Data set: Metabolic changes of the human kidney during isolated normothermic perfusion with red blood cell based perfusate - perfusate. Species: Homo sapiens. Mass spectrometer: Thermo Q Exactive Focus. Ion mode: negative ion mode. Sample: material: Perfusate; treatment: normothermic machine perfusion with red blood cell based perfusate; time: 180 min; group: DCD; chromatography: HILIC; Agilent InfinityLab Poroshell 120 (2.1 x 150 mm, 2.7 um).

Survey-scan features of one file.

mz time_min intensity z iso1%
158.952 19.19 8.6e4 - -
286.916 19.19 3.6e4 - -
76.970 19.21 1.1e5 - -
122.025 19.21 3.2e4 - -
156.012 19.21 5.9e4 - -
78.958 19.23 4.2e4 - -
332.917 19.23 2.7e4 - -
167.987 19.24 4.7e4 - -
79.956 19.24 2.9e4 - -
289.076 19.25 2.3e5 - -
273.883 19.25 1.7e5 - -
119.001 19.26 4.2e4 - -
79.956 19.26 3.2e4 - -
125.900 19.26 3.5e4 - -
76.970 19.28 1.1e5 - -
257.879 19.28 2.9e4 - -
197.910 19.28 2.7e4 - -
228.009 19.29 2.7e4 - -
176.895 19.31 3.3e4 - -
290.078 19.33 3.6e4 - -
96.977 19.33 1.3e5 - -
184.994 19.33 1.1e5 - -
140.986 19.34 8.1e4 - -
424.077 19.35 4.4e4 - -
174.040 19.38 2.9e4 - -
174.985 19.38 2.8e4 - -
79.956 19.39 3.2e4 - -
125.900 19.41 4.7e4 - -
78.959 19.43 2.6e4 - -
119.001 19.43 3.3e4 - -
79.956 19.44 2.7e4 - -
270.062 19.45 4.8e4 - -
76.970 19.50 1.0e5 - -
316.964 19.50 3.0e4 - -
159.077 19.54 3.4e4 - -
123.902 19.54 1.1e5 - -
125.900 19.54 4.1e4 - -
76.970 19.55 1.1e5 - -
147.049 19.55 3.0e4 - -
79.956 19.55 2.6e4 - -
96.977 19.60 1.4e5 - -
288.082 19.61 1.1e5 - -
76.970 19.62 1.2e5 - -
436.059 19.62 1.1e5 - -
132.030 19.62 3.5e4 - -
74.033 19.62 3.9e4 - -
79.956 19.65 3.1e4 - -
76.970 19.66 1.2e5 - -
615.174 19.67 7.1e4 - -
125.900 19.67 4.4e4 - -
272.063 19.68 1.1e5 - -
290.107 19.68 4.4e4 - -
76.970 19.69 1.1e5 - -
222.968 19.69 3.1e4 - -
76.970 19.72 1.2e5 - -
229.119 19.72 8.3e4 - -
147.946 19.73 4.3e4 - -
186.077 19.75 9.5e4 - -
96.977 19.75 1.4e5 - -
140.986 19.78 6.6e4 - -
153.992 19.78 3.9e4 - -
348.934 19.79 4.4e4 - -
232.979 19.80 1.5e5 - -
244.961 19.80 7.4e4 - -
368.081 19.81 1.2e5 - -
125.900 19.81 4.9e4 - -
118.999 19.81 3.5e4 - -
168.050 19.83 1.4e5 - -
187.072 19.84 3.3e4 - -
79.956 19.84 2.7e4 - -
248.989 19.84 4.0e4 - -
125.900 19.84 3.9e4 - -
119.070 19.86 3.9e4 - -
220.971 19.90 7.5e4 - -
292.115 19.90 4.1e4 - -
76.970 19.91 1.2e5 - -
119.000 19.91 4.1e4 - -
125.900 19.91 3.7e4 - -
140.986 19.94 6.6e4 - -
364.055 19.96 8.8e4 - -
167.057 19.97 1.8e5 - -
96.977 19.97 1.4e5 - -
119.069 19.97 3.9e4 - -
137.035 19.97 3.1e4 - -
555.154 19.98 2.1e5 - -
125.900 19.99 3.5e4 - -
119.001 19.99 3.7e4 - -
157.976 20.00 5.3e4 - -
96.977 20.01 1.4e5 - -
76.970 20.01 1.3e5 - -
119.069 20.01 3.8e4 - -
214.022 20.07 3.9e4 - -
125.900 20.10 3.9e4 - -
119.071 20.10 2.9e4 - -
76.970 20.11 1.2e5 - -
79.956 20.12 2.7e4 - -
249.986 20.14 3.8e4 - -
96.977 20.15 1.4e5 - -
76.970 20.16 1.2e5 - -
96.977 20.18 1.3e5 - -
236.953 20.20 1.0e5 - -
119.001 20.20 3.6e4 - -
237.950 20.20 1.3e5 - -
154.947 20.21 1.3e5 - -
79.956 20.22 2.8e4 - -
76.970 20.22 1.2e5 - -
125.900 20.29 4.1e4 - -
96.977 20.30 1.5e5 - -
76.970 20.32 1.3e5 - -
556.156 20.32 6.3e4 - -
151.026 20.32 1.2e5 - -
125.900 20.33 3.4e4 - -
173.957 20.36 1.1e5 - -
96.977 20.39 1.5e5 - -
76.970 20.40 1.4e5 - -
118.999 20.40 3.4e4 - -
209.934 20.40 3.2e4 - -
125.900 20.41 3.2e4 - -
313.931 20.42 5.5e4 - -
96.977 20.44 1.5e5 - -
304.078 20.46 5.0e4 - -
160.061 20.47 3.1e4 - -
96.977 20.51 1.4e5 - -
140.986 20.54 5.0e4 - -
96.977 20.56 1.5e5 - -
76.970 20.56 1.4e5 - -
125.900 20.56 4.3e4 - -
79.956 20.58 2.7e4 - -
76.970 20.59 1.3e5 - -
232.924 20.60 3.6e4 - -
125.900 20.60 3.7e4 - -
119.070 20.62 3.4e4 - -
210.931 20.63 1.2e5 - -
96.977 20.64 1.5e5 - -
577.136 20.64 3.3e4 - -
557.150 20.66 4.0e4 - -
96.977 20.68 1.4e5 - -
119.070 20.68 2.8e4 - -
119.001 20.70 3.2e4 - -
76.970 20.71 1.4e5 - -
144.975 20.71 7.1e4 - -
162.893 20.72 3.5e4 - -
125.900 20.78 3.4e4 - -
96.977 20.83 1.5e5 - -
96.977 20.86 1.4e5 - -
119.000 20.87 3.3e4 - -
119.070 20.90 2.9e4 - -
96.977 20.91 1.6e5 - -
140.986 20.91 4.6e4 - -
125.900 20.92 3.0e4 - -
125.900 20.96 3.0e4 - -
308.060 20.98 1.1e5 1 9
96.985 20.98 4.2e4 - -
96.977 21.00 1.4e5 - -
96.977 21.03 1.5e5 - -
76.970 21.06 1.5e5 - -
96.977 21.11 1.4e5 - -
188.965 21.12 3.6e4 - -
140.986 21.13 4.7e4 - -
125.900 21.13 2.9e4 - -
76.970 21.14 1.5e5 - -
119.000 21.16 2.8e4 - -
238.870 21.19 3.5e4 - -
96.977 21.20 1.4e5 - -
96.977 21.26 1.6e5 - -
96.977 21.31 1.5e5 - -
370.060 21.32 1.5e5 1 8
234.872 21.33 3.0e4 - -
76.970 21.35 1.5e5 - -
240.871 21.37 4.6e4 - -
96.977 21.41 1.5e5 - -
119.000 21.41 2.6e4 - -
76.970 21.44 1.3e5 - -
125.900 21.46 3.2e4 - -
237.871 21.47 3.1e4 - -
96.977 21.51 1.4e5 - -
96.977 21.54 1.4e5 - -
76.970 21.54 1.3e5 - -
96.977 21.59 1.2e5 - -
143.915 21.60 9.1e4 - -
76.970 21.62 1.4e5 - -
96.977 21.66 1.3e5 - -
123.989 21.69 6.9e4 - -
98.967 21.69 7.3e4 - -
125.900 21.69 3.0e4 - -
96.977 21.72 1.3e5 - -
179.056 21.75 2.8e4 - -
96.977 21.77 1.3e5 - -
214.071 21.79 2.2e5 - -
322.055 21.79 1.6e5 - -
248.080 21.79 4.3e4 - -
216.880 21.79 2.7e4 - -
257.939 21.79 3.8e4 - -
125.900 21.79 2.8e4 - -
96.977 21.80 1.4e5 - -
169.834 21.85 7.9e4 - -
125.900 21.88 2.9e4 - -
96.977 21.91 1.3e5 - -
76.970 21.91 1.4e5 - -
96.977 21.93 1.2e5 - -
